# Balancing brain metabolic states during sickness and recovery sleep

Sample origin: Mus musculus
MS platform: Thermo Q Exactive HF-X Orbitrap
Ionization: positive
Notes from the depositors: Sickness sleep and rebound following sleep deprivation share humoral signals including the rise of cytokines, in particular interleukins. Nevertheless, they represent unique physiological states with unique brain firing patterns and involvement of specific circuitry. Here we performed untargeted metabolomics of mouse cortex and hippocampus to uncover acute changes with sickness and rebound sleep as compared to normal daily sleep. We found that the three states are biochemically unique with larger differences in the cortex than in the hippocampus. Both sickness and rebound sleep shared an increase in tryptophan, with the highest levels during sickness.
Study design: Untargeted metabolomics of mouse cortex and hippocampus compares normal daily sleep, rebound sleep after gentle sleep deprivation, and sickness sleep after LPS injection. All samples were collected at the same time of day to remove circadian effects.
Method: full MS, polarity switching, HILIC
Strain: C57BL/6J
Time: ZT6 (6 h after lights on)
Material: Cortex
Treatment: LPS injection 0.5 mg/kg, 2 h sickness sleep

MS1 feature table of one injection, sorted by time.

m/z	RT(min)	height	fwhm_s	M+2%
828.0868	11.11	4.2e5	10	-
176.9361	11.11	3.9e5	12	-
90.0912	11.11	3.5e5	23	-
135.1012	11.13	3.1e6	26	-
714.7230	11.13	1.1e6	6	-
714.9738	11.13	5.1e5	11	-
610.1824	11.13	2.8e5	23	-
419.3141	11.13	2.7e5	25	-
715.0570	11.15	5.1e5	8	-
213.0942	11.15	4.6e5	16	-
779.6060	11.15	3.8e5	11	-
104.0704	11.17	5.4e6	4	-
194.0002	11.17	4.2e6	4	-
714.5568	11.17	1.1e6	9	-
659.8993	11.17	1.0e6	3	-
98.9839	11.18	3.7e6	4	-
122.0597	11.18	2.7e5	26	-
132.0765	11.20	3.9e6	12	-
188.1150	11.20	9.6e5	9	-
205.1541	11.20	9.6e5	10	-
714.4728	11.20	4.9e5	10	-
828.2524	11.20	3.7e5	7	-
176.9907	11.22	3.1e6	16	-
176.9532	11.22	1.9e6	6	-
659.8222	11.22	7.4e5	13	-
105.1032	11.22	3.7e5	6	-
118.0859	11.24	5.6e6	8	-
114.0659	11.24	3.6e6	15	-
621.6925	11.24	5.3e5	19	-
173.0805	11.26	9.8e5	306	-
104.1142	11.26	8.9e5	6	-
612.9074	11.26	4.5e5	11	-
709.6451	11.26	3.6e5	8	-
176.9282	11.26	3.2e5	27	-
259.0206	11.28	6.2e5	9	-
105.1038	11.30	1.1e6	11	-
309.0937	11.30	4.0e5	15	-
352.9519	11.30	3.9e5	21	-
95.0853	11.30	3.1e5	29	-
193.9885	11.30	2.7e5	17	-
444.0302	11.31	6.7e5	9	-
660.0538	11.31	4.4e5	23	-
148.0965	11.31	4.2e5	70	-
130.0496	11.33	3.8e6	15	-
659.6675	11.33	6.6e5	16	-
90.0548	11.35	3.3e5	28	-
98.9840	11.37	2.8e6	11	-
621.3163	11.37	7.6e5	9	-
95.9964	11.37	6.7e5	20	-
104.1149	11.39	2.5e6	7	-
104.0987	11.39	1.4e6	6	-
659.9765	11.39	5.9e5	26	-
139.0023	11.41	8.0e5	10	-
235.9658	11.41	6.1e5	64	-
193.0339	11.41	5.0e5	9	-
157.0128	11.41	3.0e5	9	-
129.0179	11.43	1.1e6	10	-
147.0285	11.43	7.1e5	9	-
714.6407	11.44	1.1e6	7	-
195.9766	11.44	7.1e5	25	-
779.6071	11.44	4.4e5	8	-
225.1308	11.44	2.8e5	84	-
659.7448	11.46	7.3e5	19	-
265.1110	11.46	6.0e5	15	-
779.5160	11.46	5.3e5	11	-
111.0074	11.48	3.1e5	10	-
176.9520	11.50	2.1e6	22	-
659.5907	11.50	5.6e5	9	-
176.9898	11.52	1.8e6	17	-
406.1445	11.52	3.6e5	8	-
101.0707	11.52	3.4e5	51	-
176.9811	11.52	3.3e5	9	-
114.0660	11.54	4.5e6	15	-
199.9868	11.54	4.4e6	63	-
136.0615	11.54	3.1e6	49	-
354.9134	11.54	3.8e5	22	-
165.1131	11.54	2.8e5	63	-
135.1013	11.56	4.0e6	11	-
128.1067	11.56	3.7e6	97	-
132.1016	11.56	2.7e6	73	-
74.0962	11.56	6.9e5	47	-
614.7709	11.56	4.9e5	9	38
341.0026	11.56	4.6e5	7	-
612.7640	11.56	3.0e5	8	-
322.9919	11.57	1.0e6	8	-
130.0496	11.59	3.4e6	16	-
333.9396	11.59	7.8e5	10	-
194.0203	11.59	6.6e5	7	-
212.1208	11.59	3.5e5	7	-
316.9131	11.61	5.8e5	10	-
621.1908	11.61	3.8e5	8	-
492.8766	11.61	3.3e5	10	-
193.9932	11.63	7.2e5	11	-
135.1012	11.65	3.1e6	8	-
212.0887	11.65	5.9e5	38	-
414.8611	11.65	4.0e5	27	-
152.0703	11.65	4.0e5	35	-
659.8992	11.65	3.9e5	12	-
114.0660	11.67	4.2e6	12	-
175.1438	11.67	9.4e5	12	-
212.0709	11.67	3.3e5	32	-
621.4419	11.67	3.2e5	8	-
176.9532	11.69	8.5e5	6	-
176.9504	11.71	9.8e5	7	-
640.0431	11.71	4.2e5	9	-
252.0720	11.72	3.2e5	9	-
122.0809	11.76	2.8e6	34	-
212.0692	11.76	4.0e5	8	-
104.0703	11.80	5.6e6	17	-
321.9117	11.80	1.0e6	21	-
212.0892	11.80	4.7e5	36	-
258.9161	11.82	4.1e5	20	-
362.9381	11.82	3.6e5	17	-
434.8795	11.82	3.2e5	19	-
114.0659	11.84	4.3e6	10	-
510.8872	11.84	2.8e5	62	-
98.9839	11.85	2.0e6	6	-
176.9899	11.85	1.3e6	12	-
352.9223	11.85	6.7e5	36	-
275.9425	11.85	6.4e5	20	-
456.8487	11.85	3.8e5	21	-
352.9878	11.85	3.7e5	12	-
212.1203	11.85	3.4e5	10	-
194.0193	11.87	4.9e5	11	-
632.8121	11.87	3.1e5	18	-
203.1498	11.89	2.4e6	12	-
397.9194	11.89	5.8e5	59	-
178.1332	11.89	4.4e5	24	-
334.9234	11.89	4.3e5	68	-
95.9964	11.89	3.9e5	21	-
406.1443	11.91	4.2e5	8	-
176.9513	11.95	1.3e6	8	-
193.9751	11.97	4.7e5	10	-
341.0024	11.99	9.8e5	9	-
352.8817	11.99	3.5e5	11	-
692.9290	11.99	3.0e5	7	-
176.9520	12.00	1.2e6	7	-
516.9658	12.02	3.1e5	9	-
194.0841	12.04	3.9e6	21	-
251.0460	12.04	3.2e5	204	-
176.9899	12.06	1.1e6	13	-
104.0704	12.08	4.9e6	9	-
352.9877	12.08	3.3e5	13	-
130.0496	12.10	2.7e6	8	-
238.0235	12.10	3.3e5	17	-
114.0660	12.12	4.2e6	17	-
98.9839	12.12	1.9e6	13	-
193.9924	12.12	5.9e5	21	-
212.0890	12.12	4.1e5	28	-
164.1278	12.13	2.8e5	20	-
190.1627	12.15	1.2e6	4	-
152.1278	12.17	2.0e6	147	-
176.9514	12.17	1.2e6	9	-
193.9752	12.17	4.6e5	10	-
352.8809	12.17	3.7e5	15	-
135.1013	12.19	3.4e6	20	-
95.9964	12.19	3.9e5	8	-
98.9840	12.21	1.9e6	12	-
104.0704	12.23	5.7e6	8	-
114.0660	12.23	4.1e6	13	-
194.0841	12.23	3.7e6	7	-
130.0496	12.23	3.2e6	10	-
122.0809	12.23	2.5e6	8	-
130.0860	12.23	1.1e6	11	-
176.9524	12.23	1.1e6	6	-
352.9218	12.23	5.9e5	16	-
84.0806	12.23	3.9e5	11	-
212.0891	12.25	4.0e5	15	-
176.9745	12.27	1.1e6	19	-
352.9876	12.28	3.4e5	19	-
132.1016	12.30	2.6e6	13	-
124.0867	12.30	2.3e6	6	-
176.9901	12.30	1.0e6	15	-
194.0193	12.30	4.1e5	18	-
212.1195	12.30	3.4e5	17	-
198.9527	12.32	2.3e6	55	-
178.9750	12.32	1.8e6	207	-
193.9927	12.32	4.1e5	45	-
212.0888	12.32	3.5e5	17	-
130.0496	12.34	3.4e6	9	-
98.9839	12.38	1.8e6	8	-
100.1118	12.38	3.6e5	19	-
128.1067	12.40	2.5e6	26	-
103.0863	12.40	4.0e5	11	-
240.1416	12.40	3.6e5	272	-
194.0841	12.41	4.1e6	21	-
86.0598	12.41	1.9e6	103	-
176.9525	12.43	9.7e5	4	-
401.8779	12.43	5.0e5	17	-
193.9754	12.45	3.7e5	18	-
122.0809	12.47	2.8e6	18	-
212.0694	12.47	3.5e5	17	-
176.9518	12.49	1.0e6	6	-
352.9219	12.49	6.2e5	39	-
193.9922	12.49	4.9e5	31	-
352.8810	12.49	3.4e5	63	-
176.9908	12.51	7.4e5	8	-
212.0897	12.51	3.8e5	13	-
135.1013	12.53	3.2e6	7	-
98.9840	12.53	1.9e6	11	-
